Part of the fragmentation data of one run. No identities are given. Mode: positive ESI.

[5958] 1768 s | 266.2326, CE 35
strong (>30%): 237.986 202.061
medium (5-30%): 149.089 166.075 249.118 167.091 195.069 174.050 257.753 238.994

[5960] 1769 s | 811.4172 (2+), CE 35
strong (>30%): 736.791 680.404 737.482
medium (5-30%): 788.547 1165.521 722.911 666.397 793.579 1222.506 1164.599

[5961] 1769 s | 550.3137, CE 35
strong (>30%): 184.046 532.260
weak (<5%): 473.367 514.424

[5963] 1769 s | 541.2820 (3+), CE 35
strong (>30%): 736.488
medium (5-30%): 491.325 509.732
weak (<5%): 525.684 680.055 497.892 582.820 626.298 456.235 737.428

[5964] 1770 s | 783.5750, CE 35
strong (>30%): 737.185 746.824 539.386 748.616 520.456 767.459 701.996 635.145 503.329 378.063

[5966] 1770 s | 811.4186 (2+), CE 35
strong (>30%): 736.759 680.275 737.466
medium (5-30%): 788.516 680.994 1165.493 666.293 722.811 728.232 793.999

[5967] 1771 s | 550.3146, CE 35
strong (>30%): 184.018 532.374
weak (<5%): 473.346 514.448

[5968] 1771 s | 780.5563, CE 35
strong (>30%): 404.961 762.324 697.458 618.395 500.418 736.393 502.350 730.445 680.489
medium (5-30%): 763.016

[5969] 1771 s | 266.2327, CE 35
strong (>30%): 237.924 202.088
medium (5-30%): 148.997 249.142 166.139 258.265 174.098
weak (<5%): 239.170 207.249 248.090

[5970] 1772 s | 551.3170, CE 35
strong (>30%): 184.079 533.304
medium (5-30%): 532.307 185.086 324.232
weak (<5%): 262.253 389.315 438.237 474.234 499.855

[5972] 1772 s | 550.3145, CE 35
strong (>30%): 184.129 532.358
weak (<5%): 473.346

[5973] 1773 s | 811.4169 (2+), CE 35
strong (>30%): 736.771 680.479 737.474
medium (5-30%): 788.463 1165.577 722.832 666.233 679.771 793.962 1164.528

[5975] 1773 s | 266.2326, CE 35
strong (>30%): 237.983 201.964
medium (5-30%): 149.133 249.200 166.087 174.036 203.110 195.186
weak (<5%): 258.078 167.122

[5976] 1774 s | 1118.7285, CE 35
strong (>30%): 776.111 919.322 953.153 809.368 1006.682
medium (5-30%): 794.405

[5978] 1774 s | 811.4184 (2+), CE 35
strong (>30%): 736.789 680.387 737.459
medium (5-30%): 788.479 1165.490 722.988 666.209 1164.526 1066.481 1222.580

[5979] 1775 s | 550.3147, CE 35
strong (>30%): 184.119 532.372
weak (<5%): 473.178 514.275

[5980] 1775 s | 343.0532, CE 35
strong (>30%): 310.983 151.018 267.964
medium (5-30%): 226.056
weak (<5%): 325.346 192.122 251.076 235.956 209.177 309.031

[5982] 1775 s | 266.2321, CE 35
strong (>30%): 237.998 201.992 149.011
medium (5-30%): 249.286 167.115 166.077 174.045
weak (<5%): 239.082 223.081 207.068

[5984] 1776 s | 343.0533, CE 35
strong (>30%): 310.980 151.077 268.027
medium (5-30%): 226.108
weak (<5%): 192.168 251.102 209.101 325.340 235.970 309.137

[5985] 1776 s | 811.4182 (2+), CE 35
strong (>30%): 736.934 680.247
medium (5-30%): 1165.552 788.342 681.079 722.952 666.260 793.636 1164.479 789.122

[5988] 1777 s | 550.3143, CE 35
strong (>30%): 184.086 532.305
weak (<5%): 450.275

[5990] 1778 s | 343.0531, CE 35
strong (>30%): 311.065 151.100 267.996
medium (5-30%): 226.059
weak (<5%): 192.115 250.987 236.078 209.110 325.112 309.077

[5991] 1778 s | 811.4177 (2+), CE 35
strong (>30%): 736.833 680.246
medium (5-30%): 737.524 788.534 1165.548 666.213 680.996 722.763 793.710 1164.537

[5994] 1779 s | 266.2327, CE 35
strong (>30%): 238.025 201.977 148.981
medium (5-30%): 249.161 166.172 167.183 223.035 248.250
weak (<5%): 174.005 221.974

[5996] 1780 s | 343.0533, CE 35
strong (>30%): 310.995 151.044 268.024
medium (5-30%): 226.114
weak (<5%): 192.126 251.165 209.101 236.069

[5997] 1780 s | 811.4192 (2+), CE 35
strong (>30%): 736.760 680.245 737.492
medium (5-30%): 788.579 1165.511 680.969 666.161 722.779 1222.524 1066.545

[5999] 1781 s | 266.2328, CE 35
strong (>30%): 237.982 201.989 149.039
medium (5-30%): 249.223 166.032 233.892 174.122 194.924 138.071
weak (<5%): 166.992

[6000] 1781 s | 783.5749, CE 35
strong (>30%): 440.879
medium (5-30%): 521.178 406.152 743.027 623.398 503.295 709.003 746.936 765.036 464.118

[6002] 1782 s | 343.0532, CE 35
strong (>30%): 311.007 151.013 268.034
medium (5-30%): 226.080
weak (<5%): 192.110 251.028 236.084 209.151 325.351

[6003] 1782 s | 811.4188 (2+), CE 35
strong (>30%): 736.758 680.238
medium (5-30%): 737.456 788.520 1165.522 666.361 680.986 723.096 794.060 1164.474

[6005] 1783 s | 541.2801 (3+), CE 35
strong (>30%): 736.509
medium (5-30%): 491.353 509.666
weak (<5%): 525.636 497.789 679.791 582.977 737.490 626.347 482.100

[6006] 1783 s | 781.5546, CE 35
strong (>30%): 560.803 586.508 619.280 521.172 763.169 764.834 672.482 525.563 574.490 500.247

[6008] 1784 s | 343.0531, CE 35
strong (>30%): 310.965 151.053 268.013
medium (5-30%): 226.141
weak (<5%): 192.094 236.093 251.115 209.132 325.193 309.045

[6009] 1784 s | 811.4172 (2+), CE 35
strong (>30%): 736.961 680.275
medium (5-30%): 788.564 1165.556 723.055 681.041 666.114 1222.507 1164.593 794.098

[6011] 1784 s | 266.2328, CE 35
strong (>30%): 237.943 202.029
medium (5-30%): 249.172 149.052 248.284 166.121 167.114 174.087
weak (<5%): 138.095 233.985

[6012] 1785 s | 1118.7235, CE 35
strong (>30%): 557.141 956.386 1100.542 539.558
medium (5-30%): 687.017 648.298 791.467

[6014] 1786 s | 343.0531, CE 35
strong (>30%): 310.956 151.077 268.106
medium (5-30%): 226.047
weak (<5%): 192.189 209.136 251.193 325.250 235.995 309.091

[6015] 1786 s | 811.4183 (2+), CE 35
strong (>30%): 736.749 680.198 737.473
medium (5-30%): 788.472 1165.550 680.847 666.224 722.774 1164.604 793.571

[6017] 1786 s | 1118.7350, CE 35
strong (>30%): 956.306 1089.889 911.762
medium (5-30%): 1086.168 735.508 762.475 921.551 979.732

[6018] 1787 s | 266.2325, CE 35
strong (>30%): 237.948 201.980
medium (5-30%): 149.120 166.019 138.015
weak (<5%): 167.159 119.122 230.233 173.953 195.092

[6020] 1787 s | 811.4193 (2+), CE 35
strong (>30%): 736.934 680.562
medium (5-30%): 1165.467 788.293 722.838 666.276 679.761 793.686 788.977 1222.574

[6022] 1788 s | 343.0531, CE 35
strong (>30%): 310.997 151.040 268.046
medium (5-30%): 226.033 325.260
weak (<5%): 192.141 251.172 209.082 236.114 308.939

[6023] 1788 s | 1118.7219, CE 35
strong (>30%): 956.580 1074.499 827.358
medium (5-30%): 1082.590 818.168 609.175

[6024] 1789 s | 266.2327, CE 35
strong (>30%): 237.928 202.093
medium (5-30%): 166.065 167.002
weak (<5%): 173.928 195.130 222.920 249.130 138.086 257.921

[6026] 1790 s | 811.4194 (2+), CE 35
strong (>30%): 736.783 680.185 737.501
medium (5-30%): 788.501 1165.510 680.926 666.209 722.728 1164.585 1222.505

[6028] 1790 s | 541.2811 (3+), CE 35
strong (>30%): 736.528
medium (5-30%): 491.387 509.747 525.488 680.099
weak (<5%): 737.497 497.833 582.866 626.412 456.301

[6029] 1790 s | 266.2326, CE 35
strong (>30%): 237.977 202.010
medium (5-30%): 166.024 173.970 167.086 249.119 195.240
weak (<5%): 257.771 138.022 230.074

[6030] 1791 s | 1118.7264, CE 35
strong (>30%): 956.363 689.198 555.511 677.304 1086.929 741.299 637.443
medium (5-30%): 711.433 1100.305 919.861

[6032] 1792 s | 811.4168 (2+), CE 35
strong (>30%): 736.940 680.200
medium (5-30%): 1165.519 788.285 666.358 723.021 681.000 793.735 1164.549 1222.551

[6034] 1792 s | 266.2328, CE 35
strong (>30%): 238.074 202.070
medium (5-30%): 166.111 249.274 195.035 167.106 174.153 119.155
weak (<5%): 251.161 223.062

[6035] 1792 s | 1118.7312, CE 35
strong (>30%): 890.325 775.438 1101.639 637.478 955.754 833.408 539.059 799.542 776.747 794.318

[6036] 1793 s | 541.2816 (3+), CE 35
strong (>30%): 736.535
medium (5-30%): 491.336 509.690
weak (<5%): 525.769 680.137 497.849 737.386 626.299 582.771 456.312

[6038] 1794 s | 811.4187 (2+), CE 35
strong (>30%): 736.798 680.264
medium (5-30%): 737.558 723.036 1165.510 666.537 788.306 680.961 1222.555 1164.600

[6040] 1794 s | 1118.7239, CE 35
strong (>30%): 1096.173 1034.533 1002.048 794.298 818.621 665.471
medium (5-30%): 568.548 920.348 1006.642 1072.222

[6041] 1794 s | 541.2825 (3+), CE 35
strong (>30%): 736.548
medium (5-30%): 491.337 509.693 525.666
weak (<5%): 680.051 497.831 582.939 737.487 482.144 456.244

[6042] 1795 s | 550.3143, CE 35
strong (>30%): 532.344 184.104
medium (5-30%): 473.221
weak (<5%): 514.239 450.237 432.379 293.153

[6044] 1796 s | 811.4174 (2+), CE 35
strong (>30%): 736.793 680.246 737.476
medium (5-30%): 788.502 723.000 1165.540 681.094 793.755 666.218 1164.469

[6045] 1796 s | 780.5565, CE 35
strong (>30%): 762.449 618.483 404.897 502.496 500.523 520.338 736.507 617.192 730.274 518.598

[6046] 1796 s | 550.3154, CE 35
strong (>30%): 532.296 184.060
medium (5-30%): 473.271
weak (<5%): 514.328 450.310 432.182

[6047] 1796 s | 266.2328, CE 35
strong (>30%): 237.920 201.999 249.179
medium (5-30%): 166.100 173.937 167.057
weak (<5%): 195.122 221.169 223.074 257.817

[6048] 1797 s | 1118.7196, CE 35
strong (>30%): 794.441 793.181 795.702
medium (5-30%): 776.549 956.549 501.065 1064.497 647.479 1025.143 955.860

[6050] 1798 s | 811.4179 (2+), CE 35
strong (>30%): 737.210 680.360
medium (5-30%): 736.464 788.547 666.417 1165.570 1164.643 793.650 722.879 1066.379

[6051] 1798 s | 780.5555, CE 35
strong (>30%): 618.288 520.269 730.278 500.388 662.572 502.470 717.920 518.261 698.173 608.264

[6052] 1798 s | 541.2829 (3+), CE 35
strong (>30%): 736.559
medium (5-30%): 491.400 509.760 525.670 680.021
weak (<5%): 497.674 582.852 456.255 626.356 737.419

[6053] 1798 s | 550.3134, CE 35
strong (>30%): 532.396 184.055
medium (5-30%): 473.211 514.344
weak (<5%): 450.143 540.621

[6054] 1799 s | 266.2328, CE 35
strong (>30%): 237.998 202.006
medium (5-30%): 166.035 167.157 173.992 249.186
weak (<5%): 223.208 138.134 256.815 200.907

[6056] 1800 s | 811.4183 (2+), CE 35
strong (>30%): 736.893 680.443
medium (5-30%): 1165.555 788.244 722.967 679.757 788.959 1222.484 666.560 793.885

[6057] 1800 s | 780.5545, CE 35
strong (>30%): 618.289 502.461 500.361 650.274 730.714 680.158 520.267 761.663 697.303 682.487

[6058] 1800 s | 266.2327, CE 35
strong (>30%): 238.086 202.032
medium (5-30%): 166.032 174.068 248.283
weak (<5%): 167.113 257.940 220.025 223.107 175.087

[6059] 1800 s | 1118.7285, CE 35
strong (>30%): 956.324 794.439
medium (5-30%): 1100.449 671.472 515.218 857.626 638.700 776.202 756.397 1056.271

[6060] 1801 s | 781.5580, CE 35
strong (>30%): 763.252 731.560 663.337 737.220 683.206
medium (5-30%): 643.396 502.363 749.406 707.926 619.462

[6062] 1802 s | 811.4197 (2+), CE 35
strong (>30%): 736.950 680.246
medium (5-30%): 788.490 722.963 680.961 1165.500 666.476 793.664 1164.457 1222.523

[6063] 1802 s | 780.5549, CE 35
strong (>30%): 730.330 762.143 662.109 520.447 608.384 500.284 618.424 763.083 736.619 502.288

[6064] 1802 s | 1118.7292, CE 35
strong (>30%): 956.204
medium (5-30%): 795.832 1059.310 794.484 779.823 394.241 682.147 793.286 1000.216 477.437

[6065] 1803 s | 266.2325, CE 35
strong (>30%): 238.018 201.991
medium (5-30%): 166.179 249.171 174.093 119.157
weak (<5%): 167.212 223.210 225.165 250.949

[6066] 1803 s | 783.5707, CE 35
strong (>30%): 765.131 702.059 503.422 502.473 521.330 701.228 600.426 548.729 671.402 756.719

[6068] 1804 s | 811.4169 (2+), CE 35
strong (>30%): 736.931 680.597
medium (5-30%): 1165.508 679.962 788.349 722.782 788.986 666.193 1222.545 793.583

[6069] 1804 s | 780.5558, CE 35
strong (>30%): 618.372 520.248 762.388 500.366 502.452 662.087 518.411 663.267 682.511
medium (5-30%): 729.790

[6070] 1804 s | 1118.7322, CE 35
strong (>30%): 956.393 1062.598
medium (5-30%): 774.563 980.473 685.485 665.360 1101.394 907.182 794.554 776.555

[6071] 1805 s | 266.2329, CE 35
strong (>30%): 237.958 202.062
medium (5-30%): 249.177 167.072 166.156 248.118 239.134 119.161 195.234
weak (<5%): 223.106

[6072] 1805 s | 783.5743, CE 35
strong (>30%): 765.329 502.550 611.220 651.851 520.137 737.251 747.676 624.918 723.449 487.225

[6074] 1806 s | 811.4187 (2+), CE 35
strong (>30%): 736.765 680.214 737.479
medium (5-30%): 788.489 1165.495 722.813 680.998 666.209 794.077 728.200

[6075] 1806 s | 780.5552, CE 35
strong (>30%): 502.369 748.338 762.314 618.398 662.343 680.562 697.429 500.319
medium (5-30%): 520.317 586.312

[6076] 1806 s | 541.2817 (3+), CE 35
strong (>30%): 736.309 736.912
medium (5-30%): 491.360 509.794 525.526 497.790
weak (<5%): 679.771 582.892 482.136 680.393

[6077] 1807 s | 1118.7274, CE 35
strong (>30%): 956.091 666.328
medium (5-30%): 758.848 689.249 998.705 1100.259 770.502 725.677 794.531 793.497

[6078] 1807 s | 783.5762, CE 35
strong (>30%): 503.571 765.037 739.460 502.397 567.428 691.456 459.451
medium (5-30%): 733.254 601.437 685.621

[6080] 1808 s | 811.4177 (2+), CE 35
strong (>30%): 736.760 680.223 737.461
medium (5-30%): 788.448 681.021 1165.565 723.041 666.214 1066.559 728.091

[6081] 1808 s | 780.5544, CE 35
strong (>30%): 762.324 500.220 697.523 618.146 518.183 548.021 730.269 553.520 748.432 600.082

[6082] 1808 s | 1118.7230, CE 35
strong (>30%): 794.496 887.377 819.416 1082.101 637.552 955.582 661.457 956.485 902.258 776.299

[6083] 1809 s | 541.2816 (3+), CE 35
strong (>30%): 736.488
medium (5-30%): 491.324 509.735 525.629 680.006
weak (<5%): 497.944 737.413 582.630 626.312 481.992

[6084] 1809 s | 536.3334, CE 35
strong (>30%): 518.221
weak (<5%): 500.294 184.163

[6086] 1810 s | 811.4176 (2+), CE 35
strong (>30%): 737.026 680.274
medium (5-30%): 788.460 1165.490 680.976 736.321 722.875 666.525 793.752 1066.454

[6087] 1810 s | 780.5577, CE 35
strong (>30%): 762.343 736.164 520.333 500.303 697.611 720.342
medium (5-30%): 639.400 518.322 718.404 618.270

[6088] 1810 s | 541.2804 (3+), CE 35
strong (>30%): 736.520
medium (5-30%): 491.369 509.688 525.592 680.076
weak (<5%): 497.891 582.688 737.460 626.407 456.197

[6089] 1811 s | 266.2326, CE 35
strong (>30%): 238.026 201.982
medium (5-30%): 166.935 174.004 166.073 248.953
weak (<5%): 119.142 248.093 222.933 224.884

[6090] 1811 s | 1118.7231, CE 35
strong (>30%): 1082.409 956.325 938.014
medium (5-30%): 801.564 776.189 640.483 637.687 938.813 1032.456

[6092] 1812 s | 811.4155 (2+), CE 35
strong (>30%): 736.774 680.199 737.493
medium (5-30%): 788.522 680.868 1165.494 722.763 666.110 1164.469 793.972

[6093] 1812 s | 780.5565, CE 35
strong (>30%): 762.259 500.366 502.110 520.338 697.491
medium (5-30%): 598.475 748.592 597.604 752.008 730.462

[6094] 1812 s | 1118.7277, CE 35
strong (>30%): 956.038 681.163 858.481
medium (5-30%): 793.532 755.771 794.673 776.461 884.762 1100.610 720.601

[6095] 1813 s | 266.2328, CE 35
strong (>30%): 238.016 202.046
medium (5-30%): 249.099 174.016 166.164 167.080
weak (<5%): 222.978 258.010 119.058 248.158

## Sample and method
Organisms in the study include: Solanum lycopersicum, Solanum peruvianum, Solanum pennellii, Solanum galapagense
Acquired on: LTQ-FT (Thermo Fisher Scientific)
This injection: cultivar: Micro-Tom; tissue: fruit; organism: Solanum lycopersicum
Study: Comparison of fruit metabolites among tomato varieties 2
